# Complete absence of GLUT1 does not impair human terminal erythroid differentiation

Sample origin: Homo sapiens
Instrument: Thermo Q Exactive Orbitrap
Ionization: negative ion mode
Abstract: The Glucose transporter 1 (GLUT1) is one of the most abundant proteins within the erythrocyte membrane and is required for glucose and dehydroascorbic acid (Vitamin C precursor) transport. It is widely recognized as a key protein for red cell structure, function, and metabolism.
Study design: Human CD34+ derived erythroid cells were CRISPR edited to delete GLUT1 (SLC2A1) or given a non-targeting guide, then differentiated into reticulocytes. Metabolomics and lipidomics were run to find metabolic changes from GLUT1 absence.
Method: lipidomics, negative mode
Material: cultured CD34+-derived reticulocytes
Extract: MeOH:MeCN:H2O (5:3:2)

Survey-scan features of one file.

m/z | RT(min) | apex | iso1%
804.5404 | 2.70 | 5.1e4 | -
550.2820 | 2.70 | 5.1e4 | -
951.6010 | 2.70 | 5.0e4 | 74
922.6018 | 2.70 | 4.0e4 | -
935.5508 | 2.70 | 3.9e4 | -
152.0706 | 2.70 | 3.4e4 | -
449.2942 | 2.70 | 3.4e4 | -
245.9036 | 2.70 | 3.2e4 | -
231.1348 | 2.70 | 2.9e4 | -
197.1289 | 2.70 | 2.9e4 | -
958.6025 | 2.70 | 2.7e4 | -
297.1528 | 2.70 | 2.2e4 | -
217.1077 | 2.70 | 2.1e4 | -
194.9051 | 2.70 | 2.1e4 | -
562.3512 | 2.71 | 1.3e5 | -
773.5453 | 2.71 | 7.9e4 | -
932.5868 | 2.71 | 7.7e4 | -
978.6278 | 2.71 | 5.4e4 | -
960.6182 | 2.71 | 5.1e4 | -
748.4774 | 2.71 | 3.8e4 | -
551.3587 | 2.71 | 3.4e4 | -
910.6020 | 2.71 | 3.3e4 | -
853.5103 | 2.71 | 3.0e4 | -
211.9459 | 2.71 | 2.8e4 | -
750.4930 | 2.72 | 1.4e5 | 42
622.4092 | 2.72 | 1.0e5 | -
761.5453 | 2.72 | 7.3e4 | -
620.3933 | 2.72 | 5.9e4 | -
864.5970 | 2.72 | 2.8e4 | -
467.3741 | 2.72 | 2.4e4 | -
466.3301 | 2.73 | 1.9e5 | -
605.4061 | 2.73 | 9.6e4 | 39
415.3066 | 2.73 | 5.4e4 | -
709.4320 | 2.73 | 5.1e4 | -
299.0263 | 2.73 | 5.1e4 | -
505.3359 | 2.74 | 1.3e5 | -
495.3692 | 2.74 | 1.2e5 | -
888.5603 | 2.74 | 8.5e4 | -
950.5972 | 2.74 | 8.2e4 | -
205.6359 | 2.74 | 8.0e4 | -
435.3480 | 2.74 | 6.3e4 | -
886.5450 | 2.74 | 4.9e4 | 61
366.2265 | 2.74 | 4.7e4 | -
933.5900 | 2.74 | 4.7e4 | -
417.3377 | 2.74 | 4.4e4 | -
611.5447 | 2.74 | 4.2e4 | -
835.5542 | 2.74 | 3.5e4 | -
979.6329 | 2.74 | 2.8e4 | -
225.1491 | 2.74 | 2.4e4 | -
187.1332 | 2.74 | 2.0e4 | -
477.3584 | 2.74 | 1.9e5 | 29
890.5764 | 2.74 | 1.8e5 | 46
431.3162 | 2.74 | 6.8e4 | -
145.0494 | 2.74 | 4.7e4 | -
489.2493 | 2.74 | 2.6e4 | -
298.2469 | 2.74 | 2.3e4 | -
171.0654 | 2.74 | 2.2e4 | -
880.5923 | 2.75 | 1.4e5 | -
479.3201 | 2.75 | 1.3e5 | -
774.4440 | 2.75 | 1.2e5 | -
433.3324 | 2.75 | 6.3e4 | -
702.4711 | 2.75 | 2.2e4 | -
125.0707 | 2.75 | 1.8e4 | -
637.4109 | 2.76 | 1.4e5 | 46
455.2655 | 2.76 | 1.2e5 | -
590.3829 | 2.76 | 1.1e5 | -
353.3175 | 2.76 | 9.4e4 | -
764.5085 | 2.76 | 7.4e4 | 40
893.5413 | 2.76 | 6.7e4 | -
437.2547 | 2.76 | 6.5e4 | -
199.1152 | 2.76 | 5.0e4 | -
634.4091 | 2.76 | 4.9e4 | -
353.3062 | 2.76 | 4.7e4 | -
625.2282 | 2.76 | 4.5e4 | 41
933.5359 | 2.76 | 3.8e4 | -
899.5860 | 2.76 | 2.7e4 | -
882.5983 | 2.76 | 2.7e4 | -
818.5188 | 2.76 | 2.4e4 | -
762.4928 | 2.76 | 2.0e4 | -
219.1750 | 2.76 | 1.9e4 | -
934.6031 | 2.77 | 1.6e5 | 58
416.3130 | 2.77 | 1.4e5 | -
830.5559 | 2.77 | 9.6e4 | -
897.5812 | 2.77 | 7.8e4 | -
820.5684 | 2.77 | 6.8e4 | 31
749.2341 | 2.77 | 6.8e4 | 72
379.2132 | 2.77 | 6.6e4 | -
976.6122 | 2.77 | 6.5e4 | 58
413.3069 | 2.77 | 5.2e4 | -
870.5509 | 2.77 | 5.1e4 | 53
673.2837 | 2.77 | 4.6e4 | 42
849.5176 | 2.77 | 4.3e4 | -
453.3948 | 2.77 | 3.5e4 | -
490.2523 | 2.77 | 3.0e4 | -
648.4248 | 2.77 | 2.6e4 | -
961.6215 | 2.77 | 2.4e4 | -
912.5615 | 2.77 | 2.4e4 | -
549.4161 | 2.77 | 2.3e4 | -
465.3580 | 2.77 | 2.2e4 | -
198.1129 | 2.77 | 2.2e4 | -
283.0287 | 2.77 | 2.0e4 | -
818.5556 | 2.78 | 1.4e5 | 48
243.1236 | 2.78 | 1.2e5 | -
399.0971 | 2.78 | 1.1e5 | -
889.5639 | 2.78 | 5.1e4 | -
904.5923 | 2.78 | 3.0e4 | -
482.2545 | 2.78 | 2.4e4 | -
876.5605 | 2.78 | 2.4e4 | -
784.4772 | 2.78 | 2.4e4 | -
437.2082 | 2.78 | 1.9e4 | -
427.3541 | 2.79 | 8.3e4 | -
834.5499 | 2.79 | 5.3e4 | -
627.4635 | 2.79 | 5.1e4 | -
355.3219 | 2.79 | 3.0e4 | -
403.3068 | 2.79 | 2.6e4 | -
931.5728 | 2.79 | 2.4e4 | -
239.2015 | 2.79 | 2.2e4 | -
255.1241 | 2.79 | 2.0e4 | -
423.3845 | 2.79 | 1.1e5 | 30
558.3650 | 2.79 | 1.0e5 | 31
496.3729 | 2.79 | 4.3e4 | -
788.5083 | 2.79 | 4.2e4 | -
720.3107 | 2.79 | 3.3e4 | -
451.3427 | 2.79 | 3.1e4 | -
963.6377 | 2.79 | 2.5e4 | -
810.4925 | 2.79 | 2.4e4 | -
774.4928 | 2.79 | 2.4e4 | -
211.1698 | 2.79 | 1.9e4 | -
610.4093 | 2.80 | 1.8e5 | 28
617.2576 | 2.80 | 1.3e5 | -
704.4515 | 2.80 | 1.0e5 | 27
693.2081 | 2.80 | 9.4e4 | 56
351.2518 | 2.80 | 6.7e4 | -
569.2018 | 2.80 | 5.5e4 | -
461.1162 | 2.80 | 5.1e4 | -
678.4363 | 2.80 | 4.0e4 | -
792.5394 | 2.80 | 3.8e4 | -
693.4826 | 2.80 | 3.4e4 | -
227.1075 | 2.80 | 2.3e4 | -
270.2157 | 2.80 | 2.1e4 | -
919.5565 | 2.80 | 1.8e4 | -
415.3219 | 2.81 | 1.8e5 | 37
493.3360 | 2.81 | 1.3e5 | -
666.4359 | 2.81 | 1.3e5 | 33
858.5139 | 2.81 | 1.1e5 | 57
860.5662 | 2.81 | 8.8e4 | 44
158.1257 | 2.81 | 6.1e4 | -
1480.8461 | 2.81 | 5.9e4 | 97
471.2423 | 2.81 | 5.2e4 | -
774.5282 | 2.81 | 5.0e4 | -
716.4873 | 2.81 | 4.8e4 | -
851.5332 | 2.81 | 4.7e4 | -
930.5708 | 2.81 | 4.7e4 | -
341.3061 | 2.81 | 4.1e4 | -
419.3535 | 2.81 | 3.8e4 | -
636.4252 | 2.81 | 3.8e4 | -
225.1492 | 2.81 | 3.8e4 | -
879.5736 | 2.81 | 2.0e4 | -
896.5669 | 2.81 | 1.9e4 | -
842.5193 | 2.82 | 1.3e5 | 56
475.3429 | 2.82 | 8.8e4 | -
830.5184 | 2.82 | 4.4e4 | 54
241.0562 | 2.82 | 2.1e4 | -
193.0863 | 2.82 | 1.9e4 | -
920.6224 | 2.83 | 1.0e5 | 54
407.2653 | 2.83 | 7.3e4 | -
786.4932 | 2.83 | 6.7e4 | -
832.5344 | 2.83 | 5.6e4 | 59
559.3466 | 2.83 | 4.7e4 | -
159.0652 | 2.83 | 3.3e4 | -
840.5034 | 2.83 | 2.9e4 | -
314.0777 | 2.83 | 2.6e4 | -
811.5330 | 2.83 | 2.3e4 | -
825.5134 | 2.83 | 2.2e4 | -
873.5142 | 2.84 | 1.1e5 | 44
427.2341 | 2.84 | 1.1e5 | -
441.1957 | 2.84 | 1.1e5 | -
417.2055 | 2.84 | 9.3e4 | -
515.3741 | 2.84 | 8.9e4 | -
461.3488 | 2.84 | 8.2e4 | -
501.2172 | 2.84 | 7.5e4 | -
431.3530 | 2.84 | 5.1e4 | -
868.5347 | 2.84 | 3.0e4 | -
542.3694 | 2.84 | 2.9e4 | -
858.5512 | 2.84 | 2.9e4 | -
731.4868 | 2.84 | 2.8e4 | -
784.4775 | 2.84 | 2.5e4 | -
949.5227 | 2.84 | 2.4e4 | -
956.5869 | 2.84 | 2.1e4 | -
775.5285 | 2.84 | 2.0e4 | -
508.3561 | 2.85 | 1.1e5 | -
507.3509 | 2.85 | 8.2e4 | -
1026.5809 | 2.85 | 6.4e4 | 59
775.5624 | 2.85 | 6.3e4 | -
746.4985 | 2.85 | 5.0e4 | -
963.5844 | 2.85 | 4.9e4 | 52
925.5210 | 2.85 | 4.5e4 | 40
462.2576 | 2.85 | 3.4e4 | -
461.2504 | 2.85 | 2.7e4 | -
131.0701 | 2.85 | 1.8e4 | -
